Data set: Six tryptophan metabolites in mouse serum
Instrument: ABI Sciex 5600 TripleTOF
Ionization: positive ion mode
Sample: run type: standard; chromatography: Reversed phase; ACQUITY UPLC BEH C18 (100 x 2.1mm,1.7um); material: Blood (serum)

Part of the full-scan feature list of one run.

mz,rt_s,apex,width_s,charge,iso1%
171.1386,672,1.1e2,59,-,-
203.1062,675,1.2e2,14,-,-
570.3851,675,1.1e2,45,-,-
495.3145,675,7.7e1,45,-,-
517.2983,677,1.8e2,17,-,-
338.2164,677,1.5e2,19,-,-
336.1282,677,1.5e2,24,-,-
234.0975,677,1.2e2,33,-,-
302.1667,677,1.0e2,26,-,-
509.2789,677,9.7e1,50,-,-
308.2068,677,9.7e1,36,-,-
91.5042,677,7.5e1,38,-,-
281.1372,677,6.7e1,26,-,-
335.2183,680,4.7e2,12,-,-
399.2626,680,4.2e2,17,-,-
184.0581,680,4.1e2,112,-,-
289.1246,680,3.0e2,12,-,-
415.2331,680,2.8e2,26,-,-
429.2446,680,2.5e2,12,-,-
233.0769,680,2.4e2,10,-,-
372.2104,680,2.4e2,12,-,-
367.2104,680,2.1e2,17,-,-
353.1585,680,2.0e2,12,-,-
223.9898,680,1.8e2,14,-,-
320.1626,680,1.8e2,12,-,-
325.1647,680,1.7e2,7,-,-
265.1428,680,1.5e2,19,-,-
108.9604,680,1.3e2,90,-,-
473.2341,680,1.2e2,31,-,-
204.1011,680,1.2e2,17,-,-
80.0491,680,1.1e2,109,-,-
418.2496,680,1.1e2,48,-,-
253.9082,680,1.1e2,36,-,-
503.2898,680,9.1e1,24,-,-
215.0905,680,7.9e1,24,-,-
70.9911,680,6.9e1,36,-,-
528.3118,680,6.6e1,17,-,-
239.1608,682,1.2e2,26,-,-
128.9698,682,9.6e1,14,-,-
223.1285,682,8.8e1,10,-,-
